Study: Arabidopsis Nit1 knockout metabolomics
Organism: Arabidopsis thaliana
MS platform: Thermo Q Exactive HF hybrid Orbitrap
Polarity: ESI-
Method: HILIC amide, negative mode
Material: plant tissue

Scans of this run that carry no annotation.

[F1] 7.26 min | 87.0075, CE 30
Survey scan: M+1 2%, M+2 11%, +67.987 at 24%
54.562(8%)|54.722(9%)|55.923(9%)|
57.966(9%)|74.271(7%)|87.008(100%)

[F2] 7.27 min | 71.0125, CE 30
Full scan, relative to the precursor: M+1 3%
53.002(2%)|67.675(2%)|69.004(1%)|
71.013(100%)

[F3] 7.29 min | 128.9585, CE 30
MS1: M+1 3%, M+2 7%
57.033(37%)|67.018(100%)

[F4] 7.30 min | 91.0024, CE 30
56.632(89%)|57.555(77%)|57.947(88%)|
64.340(100%)

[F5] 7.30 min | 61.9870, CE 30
61.987(100%)

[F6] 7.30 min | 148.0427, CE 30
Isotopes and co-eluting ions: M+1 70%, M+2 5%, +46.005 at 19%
66.738(63%)|73.653(58%)|148.042(100%)

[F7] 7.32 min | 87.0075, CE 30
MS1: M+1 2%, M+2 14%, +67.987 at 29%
59.012(4%)|64.363(3%)|68.801(5%)|
72.992(4%)|80.332(4%)|87.007(100%)

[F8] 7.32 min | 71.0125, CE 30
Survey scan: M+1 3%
52.628(3%)|53.869(3%)|54.600(3%)|
57.673(3%)|62.748(2%)|71.013(100%)

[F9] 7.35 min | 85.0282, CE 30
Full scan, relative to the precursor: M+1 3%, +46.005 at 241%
55.018(100%)|57.033(77%)|85.028(84%)

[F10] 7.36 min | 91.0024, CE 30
57.938(65%)|61.017(100%)|62.454(65%)|
74.475(62%)

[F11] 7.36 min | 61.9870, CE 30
61.987(100%)

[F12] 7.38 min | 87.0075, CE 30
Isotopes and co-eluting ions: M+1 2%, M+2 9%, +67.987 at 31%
58.618(2%)|59.013(3%)|63.637(2%)|
71.458(2%)|72.992(11%)|80.172(2%)|
87.008(100%)

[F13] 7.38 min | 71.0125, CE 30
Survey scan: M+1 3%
59.701(3%)|71.013(100%)

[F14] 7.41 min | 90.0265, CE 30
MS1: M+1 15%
59.012(48%)|60.016(100%)|72.016(14%)|
78.982(9%)

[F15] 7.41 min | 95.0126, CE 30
53.002(26%)|67.018(100%)|76.969(94%)|
95.013(44%)

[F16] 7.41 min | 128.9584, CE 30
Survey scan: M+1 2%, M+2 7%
57.033(82%)|67.018(100%)|71.012(26%)

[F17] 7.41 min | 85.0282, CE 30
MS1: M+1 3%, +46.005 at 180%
55.018(100%)|57.033(70%)|77.925(5%)|
85.028(79%)

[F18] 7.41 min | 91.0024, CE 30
73.843(93%)|80.479(100%)|83.878(76%)

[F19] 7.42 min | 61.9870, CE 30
61.987(100%)

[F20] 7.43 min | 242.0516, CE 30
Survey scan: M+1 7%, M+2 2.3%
61.987(100%)

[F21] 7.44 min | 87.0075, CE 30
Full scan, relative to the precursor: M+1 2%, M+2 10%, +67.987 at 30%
53.911(2%)|59.012(6%)|72.992(11%)|
87.008(100%)

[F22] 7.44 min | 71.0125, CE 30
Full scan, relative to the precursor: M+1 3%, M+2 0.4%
69.121(2%)|71.013(100%)

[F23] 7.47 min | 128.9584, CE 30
57.033(38%)|62.019(16%)|67.018(100%)|
79.917(23%)

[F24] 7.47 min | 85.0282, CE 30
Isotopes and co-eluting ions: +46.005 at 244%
55.018(100%)|57.033(77%)|85.028(88%)

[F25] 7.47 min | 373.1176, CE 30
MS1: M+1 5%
61.987(6%)|129.055(25%)|178.030(5%)|
193.053(100%)

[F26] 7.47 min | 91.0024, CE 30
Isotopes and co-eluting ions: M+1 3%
51.121(92%)|68.520(100%)|76.431(95%)

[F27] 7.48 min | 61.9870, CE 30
61.987(100%)

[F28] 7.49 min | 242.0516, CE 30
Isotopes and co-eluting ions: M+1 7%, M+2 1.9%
61.987(100%)

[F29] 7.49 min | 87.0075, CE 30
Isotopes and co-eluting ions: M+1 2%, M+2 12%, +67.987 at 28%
59.012(3%)|63.938(2%)|65.946(2%)|
72.992(11%)|87.008(100%)

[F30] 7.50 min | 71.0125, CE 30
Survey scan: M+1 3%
53.002(2%)|63.245(1%)|65.800(1%)|
71.013(100%)

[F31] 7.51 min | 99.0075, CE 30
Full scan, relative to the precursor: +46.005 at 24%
71.013(100%)|99.007(38%)

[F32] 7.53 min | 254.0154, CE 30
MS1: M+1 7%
61.987(100%)

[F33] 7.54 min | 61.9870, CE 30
61.987(100%)

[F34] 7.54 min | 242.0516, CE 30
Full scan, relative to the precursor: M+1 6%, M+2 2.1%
61.987(100%)

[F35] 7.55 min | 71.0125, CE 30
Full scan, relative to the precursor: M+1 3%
51.748(2%)|53.002(3%)|53.520(2%)|
71.013(100%)

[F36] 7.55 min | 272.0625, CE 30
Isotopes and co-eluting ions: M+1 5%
61.987(100%)

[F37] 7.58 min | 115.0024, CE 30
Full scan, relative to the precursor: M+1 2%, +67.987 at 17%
59.012(12%)|71.012(23%)|87.008(100%)|
115.002(5%)

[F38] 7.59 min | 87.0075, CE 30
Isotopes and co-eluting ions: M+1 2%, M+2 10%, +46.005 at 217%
55.976(2%)|59.013(4%)|67.084(2%)|
72.992(9%)|87.008(100%)

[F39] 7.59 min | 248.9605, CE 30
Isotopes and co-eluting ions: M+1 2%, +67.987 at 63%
112.984(100%)

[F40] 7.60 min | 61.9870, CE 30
61.987(100%)

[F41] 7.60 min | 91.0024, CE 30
50.982(95%)|62.733(100%)

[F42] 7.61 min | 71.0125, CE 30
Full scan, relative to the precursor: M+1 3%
57.125(2%)|71.013(100%)

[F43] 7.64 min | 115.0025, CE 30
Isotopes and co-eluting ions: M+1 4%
59.012(12%)|71.013(74%)|87.007(100%)|
115.003(11%)

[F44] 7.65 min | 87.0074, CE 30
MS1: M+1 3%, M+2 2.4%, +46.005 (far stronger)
59.012(6%)|72.992(11%)|87.007(100%)

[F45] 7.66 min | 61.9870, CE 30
61.987(100%)

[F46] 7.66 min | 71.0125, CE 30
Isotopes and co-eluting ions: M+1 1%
71.013(100%)

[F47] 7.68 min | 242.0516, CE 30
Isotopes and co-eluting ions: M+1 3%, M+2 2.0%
61.987(100%)

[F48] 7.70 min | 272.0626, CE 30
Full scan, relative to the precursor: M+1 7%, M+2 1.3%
61.987(100%)

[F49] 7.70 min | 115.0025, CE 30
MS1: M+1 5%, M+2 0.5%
71.013(100%)|87.007(14%)|115.003(13%)

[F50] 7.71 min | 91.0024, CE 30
56.299(100%)|59.030(86%)|61.667(79%)

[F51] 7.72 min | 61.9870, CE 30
61.987(100%)

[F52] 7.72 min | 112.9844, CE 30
57.033(30%)|84.021(7%)|85.028(100%)

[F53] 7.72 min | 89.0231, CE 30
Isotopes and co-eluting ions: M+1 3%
50.283(5%)|59.013(91%)|71.013(27%)|
71.752(5%)|89.023(100%)

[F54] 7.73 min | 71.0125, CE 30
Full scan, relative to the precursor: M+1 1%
51.396(5%)|57.930(5%)|58.272(5%)|
59.296(6%)|62.098(5%)|71.013(100%)

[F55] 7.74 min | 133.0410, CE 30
71.013(60%)|72.992(12%)|89.023(8%)|
115.003(100%)

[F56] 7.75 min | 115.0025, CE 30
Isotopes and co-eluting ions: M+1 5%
71.013(100%)|115.002(10%)

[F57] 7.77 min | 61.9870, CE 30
61.987(100%)

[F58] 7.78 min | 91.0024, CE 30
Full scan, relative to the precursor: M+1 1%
65.969(99%)|87.195(100%)

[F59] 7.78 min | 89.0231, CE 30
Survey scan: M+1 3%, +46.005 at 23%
59.013(66%)|67.446(8%)|71.013(20%)|
89.023(100%)

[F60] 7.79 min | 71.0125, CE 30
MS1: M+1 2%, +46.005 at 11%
65.054(7%)|71.013(100%)

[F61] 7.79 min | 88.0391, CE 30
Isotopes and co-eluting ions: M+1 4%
71.563(2%)|74.448(2%)|78.027(2%)|
85.538(2%)|88.039(100%)

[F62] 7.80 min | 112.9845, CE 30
56.635(27%)|57.033(35%)|65.676(23%)|
68.532(22%)|72.519(25%)|74.167(26%)|
85.028(100%)

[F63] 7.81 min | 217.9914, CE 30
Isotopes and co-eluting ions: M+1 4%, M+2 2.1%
115.003(21%)|133.013(100%)

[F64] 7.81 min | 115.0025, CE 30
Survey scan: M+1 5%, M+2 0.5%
71.013(100%)|115.003(9%)

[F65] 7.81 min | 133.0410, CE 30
71.013(62%)|72.992(12%)|89.023(8%)|
115.003(100%)

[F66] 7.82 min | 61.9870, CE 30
61.987(100%)

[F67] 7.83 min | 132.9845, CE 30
71.013(60%)|72.992(12%)|89.023(9%)|
115.003(100%)

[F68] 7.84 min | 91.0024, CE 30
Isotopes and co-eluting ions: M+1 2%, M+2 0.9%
53.645(57%)|72.992(100%)

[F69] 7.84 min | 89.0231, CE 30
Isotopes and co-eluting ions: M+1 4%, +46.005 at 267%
59.013(35%)|63.739(5%)|69.488(6%)|
71.013(7%)|82.498(5%)|89.023(100%)

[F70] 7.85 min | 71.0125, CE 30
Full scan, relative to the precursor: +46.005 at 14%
50.908(7%)|60.420(6%)|71.013(100%)

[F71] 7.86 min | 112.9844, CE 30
62.705(54%)|63.943(46%)|85.028(100%)|
86.745(47%)|90.027(53%)|100.643(55%)

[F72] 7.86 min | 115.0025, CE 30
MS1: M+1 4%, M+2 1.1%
71.013(100%)|115.003(10%)

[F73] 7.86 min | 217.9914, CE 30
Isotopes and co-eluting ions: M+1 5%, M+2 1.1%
115.003(21%)|133.013(100%)

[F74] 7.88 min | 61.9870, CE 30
61.987(100%)

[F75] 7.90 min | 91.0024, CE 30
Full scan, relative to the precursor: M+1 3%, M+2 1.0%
59.772(78%)|86.335(100%)

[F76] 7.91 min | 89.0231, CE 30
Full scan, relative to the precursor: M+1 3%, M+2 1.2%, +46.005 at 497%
59.012(41%)|68.057(7%)|70.953(7%)|
71.013(9%)|89.023(100%)

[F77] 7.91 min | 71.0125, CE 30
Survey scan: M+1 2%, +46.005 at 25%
56.518(8%)|58.395(10%)|71.012(100%)

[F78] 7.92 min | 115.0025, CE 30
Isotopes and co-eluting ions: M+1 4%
71.013(100%)|115.003(12%)

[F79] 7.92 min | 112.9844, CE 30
68.994(28%)|85.028(100%)|111.128(26%)

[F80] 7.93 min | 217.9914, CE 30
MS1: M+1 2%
115.003(20%)|133.013(100%)

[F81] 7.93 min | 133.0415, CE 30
71.013(61%)|72.992(14%)|89.023(7%)|
115.002(100%)

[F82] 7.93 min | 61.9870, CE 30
61.987(100%)

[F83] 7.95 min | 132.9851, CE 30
71.013(59%)|72.992(12%)|89.023(7%)|
115.003(100%)

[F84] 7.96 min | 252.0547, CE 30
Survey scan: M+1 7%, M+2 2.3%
57.033(26%)|58.028(5%)|59.012(26%)|
63.961(4%)|98.060(32%)|100.039(14%)|
101.023(17%)|108.011(29%)|142.050(14%)|
150.022(26%)|160.061(100%)|188.092(6%)|
190.053(5%)|252.055(71%)

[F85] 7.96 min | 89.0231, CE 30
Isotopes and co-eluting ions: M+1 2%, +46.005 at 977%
59.012(23%)|71.013(6%)|89.023(100%)

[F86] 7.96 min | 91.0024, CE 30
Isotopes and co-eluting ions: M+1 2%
57.962(74%)|70.899(62%)|72.992(100%)|
77.990(71%)

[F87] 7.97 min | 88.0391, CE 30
76.884(1%)|88.039(100%)

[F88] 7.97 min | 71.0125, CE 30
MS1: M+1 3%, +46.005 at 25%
54.391(5%)|64.152(5%)|71.013(100%)

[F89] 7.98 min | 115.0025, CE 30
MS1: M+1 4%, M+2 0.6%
71.013(100%)|115.003(13%)

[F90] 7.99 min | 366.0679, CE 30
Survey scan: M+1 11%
61.987(100%)

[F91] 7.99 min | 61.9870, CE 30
61.987(100%)
